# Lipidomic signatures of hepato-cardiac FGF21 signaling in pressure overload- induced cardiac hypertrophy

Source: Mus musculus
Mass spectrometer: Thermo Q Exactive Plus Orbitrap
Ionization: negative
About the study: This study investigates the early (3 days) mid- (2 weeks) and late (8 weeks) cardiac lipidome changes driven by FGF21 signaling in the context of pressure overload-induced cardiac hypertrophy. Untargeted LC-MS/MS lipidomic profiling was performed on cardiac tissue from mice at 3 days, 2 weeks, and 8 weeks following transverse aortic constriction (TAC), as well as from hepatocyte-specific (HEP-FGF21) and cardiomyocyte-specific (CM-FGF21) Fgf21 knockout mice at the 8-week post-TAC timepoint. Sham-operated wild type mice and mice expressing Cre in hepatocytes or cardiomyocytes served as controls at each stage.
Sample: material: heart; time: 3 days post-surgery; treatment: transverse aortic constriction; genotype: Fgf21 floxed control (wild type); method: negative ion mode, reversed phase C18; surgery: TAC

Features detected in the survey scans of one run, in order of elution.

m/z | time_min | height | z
392.8387 | 1.79 | 7.5e4 | -
185.0021 | 1.79 | 7.5e4 | -
286.9962 | 1.79 | 6.6e4 | -
583.0401 | 1.79 | 6.6e4 | -
539.0351 | 1.79 | 6.6e4 | -
239.0144 | 1.79 | 6.5e4 | -
558.3338 | 1.80 | 1.6e5 | 1
671.2860 | 1.80 | 1.2e5 | -
433.0120 | 1.80 | 1.0e5 | -
319.0026 | 1.80 | 1.0e5 | -
467.0341 | 1.80 | 8.5e4 | -
183.0064 | 1.80 | 8.5e4 | -
597.0191 | 1.80 | 7.7e4 | -
313.0122 | 1.80 | 7.5e4 | -
675.0470 | 1.80 | 7.1e4 | -
531.0275 | 1.80 | 7.1e4 | -
187.9772 | 1.80 | 6.7e4 | -
363.0094 | 1.80 | 6.6e4 | -
323.0140 | 1.81 | 1.3e5 | -
194.9879 | 1.81 | 1.0e5 | -
415.0217 | 1.81 | 9.7e4 | -
395.0152 | 1.81 | 9.0e4 | -
220.8868 | 1.81 | 8.6e4 | -
267.0065 | 1.81 | 8.2e4 | -
200.1185 | 1.81 | 1.4e5 | -
820.2149 | 1.81 | 1.3e5 | 1
256.9553 | 1.81 | 8.5e4 | -
533.0424 | 1.81 | 7.5e4 | -
244.9853 | 1.81 | 6.7e4 | -
445.0321 | 1.81 | 6.6e4 | -
472.3647 | 1.82 | 1.3e5 | -
331.0030 | 1.82 | 6.8e4 | -
545.0259 | 1.82 | 6.7e4 | -
209.0036 | 1.83 | 1.2e5 | -
283.2646 | 1.83 | 1.0e5 | -
245.0043 | 1.83 | 8.4e4 | -
565.0489 | 1.83 | 7.3e4 | -
1003.6750 | 1.86 | 8.0e4 | 1
399.0106 | 1.86 | 7.4e4 | -
527.0348 | 1.86 | 7.0e4 | -
594.3786 | 1.87 | 2.5e5 | 1
216.8455 | 1.87 | 8.2e4 | -
301.9560 | 1.87 | 8.1e4 | -
629.2386 | 1.87 | 6.7e4 | -
456.1617 | 1.88 | 3.1e5 | 1
570.1390 | 1.88 | 1.3e5 | 1
472.1565 | 1.88 | 8.7e4 | -
583.2572 | 1.88 | 7.4e4 | -
431.0163 | 1.88 | 7.0e4 | -
401.8814 | 1.89 | 2.4e5 | 1
219.8323 | 1.89 | 1.2e5 | -
283.7818 | 1.89 | 6.4e4 | -
564.3314 | 1.90 | 8.1e4 | -
200.8506 | 1.92 | 1.4e5 | -
277.8750 | 1.92 | 8.4e4 | -
519.0269 | 1.96 | 6.8e4 | -
465.0183 | 1.97 | 8.0e4 | -
405.0174 | 1.98 | 1.1e5 | -
547.0219 | 1.98 | 7.2e4 | -
473.2832 | 1.98 | 6.4e4 | -
291.0075 | 1.99 | 1.3e5 | -
668.5371 | 1.99 | 9.2e4 | -
437.0234 | 1.99 | 8.8e4 | -
469.0299 | 1.99 | 8.3e4 | -
429.1956 | 2.00 | 1.7e5 | -
186.9978 | 2.00 | 9.4e4 | -
451.0393 | 2.00 | 8.0e4 | -
455.0145 | 2.00 | 7.7e4 | -
429.0372 | 2.00 | 7.5e4 | -
349.0138 | 2.00 | 7.3e4 | -
255.0262 | 2.00 | 6.8e4 | -
503.0159 | 2.00 | 6.6e4 | -
569.0243 | 2.00 | 6.5e4 | -
486.1934 | 2.01 | 2.2e5 | -
241.0103 | 2.01 | 1.6e5 | -
337.0300 | 2.01 | 1.0e5 | -
401.0059 | 2.01 | 9.9e4 | -
529.1209 | 2.01 | 9.6e4 | -
154.9913 | 2.01 | 7.3e4 | -
579.0283 | 2.01 | 6.5e4 | -
667.5335 | 2.02 | 2.2e5 | -
214.9931 | 2.02 | 9.1e4 | -
503.1555 | 2.02 | 8.6e4 | -
369.0361 | 2.02 | 8.1e4 | -
289.0119 | 2.02 | 7.4e4 | -
358.9955 | 2.02 | 7.1e4 | -
483.0459 | 2.02 | 7.0e4 | -
625.0503 | 2.02 | 6.6e4 | -
220.8868 | 2.03 | 1.3e5 | -
222.8840 | 2.03 | 9.4e4 | -
230.9883 | 2.03 | 7.9e4 | -
453.0184 | 2.03 | 7.7e4 | -
463.0229 | 2.03 | 6.6e4 | -
355.0205 | 2.04 | 1.4e5 | -
273.0170 | 2.04 | 1.2e5 | -
412.1931 | 2.04 | 7.5e4 | -
423.0083 | 2.04 | 7.1e4 | -
259.0011 | 2.05 | 1.4e5 | -
387.0271 | 2.05 | 1.0e5 | -
543.0469 | 2.05 | 6.8e4 | -
413.0061 | 2.05 | 6.7e4 | -
419.0329 | 2.06 | 8.9e4 | -
341.0044 | 2.07 | 1.2e5 | -
373.0110 | 2.07 | 1.1e5 | -
212.9974 | 2.07 | 8.4e4 | -
501.0364 | 2.07 | 7.5e4 | -
303.2335 | 2.08 | 1.1e5 | -
432.1617 | 2.08 | 1.1e5 | -
383.0156 | 2.08 | 9.8e4 | -
287.9040 | 2.14 | 1.5e5 | -
554.3834 | 2.15 | 1.2e5 | -
277.8750 | 2.16 | 7.0e4 | -
429.1744 | 2.16 | 6.6e4 | -
401.8814 | 2.18 | 1.7e5 | -
583.3821 | 2.18 | 1.5e5 | -
212.9970 | 2.19 | 6.5e4 | -
408.1617 | 2.23 | 3.0e5 | -
522.1389 | 2.23 | 1.2e5 | 1
424.1570 | 2.23 | 7.6e4 | -
230.9881 | 2.26 | 6.8e4 | -
197.8559 | 2.27 | 9.0e4 | -
158.9771 | 2.27 | 7.2e4 | -
300.7846 | 2.50 | 1.0e5 | -
200.8508 | 2.54 | 1.8e5 | -
215.8454 | 2.57 | 2.3e5 | -
234.8197 | 2.57 | 1.1e5 | -
417.8765 | 2.57 | 9.9e4 | -
256.9554 | 2.58 | 7.4e4 | -
219.8323 | 2.60 | 1.3e5 | -
299.7767 | 2.61 | 7.4e4 | -
229.8613 | 2.72 | 9.3e4 | -
541.1291 | 2.78 | 9.1e4 | -
245.0042 | 2.81 | 6.5e4 | -
212.9973 | 2.82 | 7.6e4 | -
356.1620 | 2.84 | 1.2e5 | -
356.1675 | 2.84 | 7.8e4 | -
498.1390 | 2.85 | 1.5e5 | -
245.0041 | 2.85 | 8.0e4 | -
479.3208 | 2.85 | 7.2e4 | -
400.1565 | 2.86 | 9.2e4 | -
456.8332 | 2.88 | 8.9e4 | -
399.0103 | 2.89 | 6.6e4 | -
226.9945 | 2.90 | 1.3e5 | -
273.0170 | 2.90 | 1.2e5 | -
305.0233 | 2.90 | 9.2e4 | -
427.0213 | 2.90 | 7.8e4 | -
547.0218 | 2.90 | 7.2e4 | -
224.9980 | 2.90 | 6.7e4 | -
381.0001 | 2.90 | 6.6e4 | -
212.9973 | 2.91 | 1.2e5 | -
415.0216 | 2.91 | 1.0e5 | -
465.0181 | 2.91 | 9.2e4 | -
497.0248 | 2.91 | 7.3e4 | -
245.0042 | 2.91 | 7.3e4 | -
519.0270 | 2.91 | 7.1e4 | -
293.1763 | 2.92 | 9.3e4 | -
397.0310 | 2.92 | 7.6e4 | -
161.9124 | 2.93 | 2.7e5 | -
469.0298 | 2.93 | 9.4e4 | -
323.0140 | 2.94 | 1.2e5 | -
202.8583 | 2.94 | 1.2e5 | -
152.9958 | 2.94 | 1.1e5 | -
170.8321 | 2.94 | 7.9e4 | -
561.0371 | 2.94 | 7.7e4 | -
479.0339 | 2.94 | 7.5e4 | -
418.9966 | 2.94 | 6.6e4 | -
297.8680 | 2.94 | 6.5e4 | -
343.8535 | 2.96 | 1.6e5 | -
780.5224 | 2.96 | 1.5e5 | 1
314.8610 | 2.96 | 1.4e5 | -
490.7865 | 2.96 | 1.2e5 | -
583.0399 | 2.96 | 9.9e4 | -
265.1481 | 2.96 | 8.3e4 | -
313.8632 | 2.96 | 7.8e4 | -
429.0371 | 2.96 | 7.1e4 | -
449.0238 | 2.96 | 7.0e4 | -
757.0856 | 2.96 | 6.6e4 | -
455.2326 | 2.97 | 2.7e5 | 1
514.2245 | 2.97 | 2.6e5 | 1
339.2006 | 2.97 | 1.9e5 | -
403.3072 | 2.97 | 1.8e5 | -
451.3259 | 2.97 | 1.7e5 | 1
843.4906 | 2.97 | 1.5e5 | 1
841.4904 | 2.97 | 1.3e5 | 1
840.4906 | 2.97 | 1.2e5 | -
531.1870 | 2.97 | 1.2e5 | -
837.4914 | 2.97 | 1.0e5 | -
525.1880 | 2.97 | 9.3e4 | -
405.0172 | 2.97 | 9.2e4 | -
379.1801 | 2.97 | 9.1e4 | -
440.2243 | 2.97 | 9.1e4 | -
569.0244 | 2.97 | 8.1e4 | -
519.1863 | 2.97 | 7.3e4 | -
445.0321 | 2.97 | 6.7e4 | -
332.8274 | 2.99 | 1.6e5 | -
722.6000 | 2.99 | 1.5e5 | -
297.1533 | 2.99 | 1.4e5 | -
491.7839 | 2.99 | 1.4e5 | 1
340.8602 | 2.99 | 1.3e5 | -
529.1850 | 2.99 | 1.1e5 | -
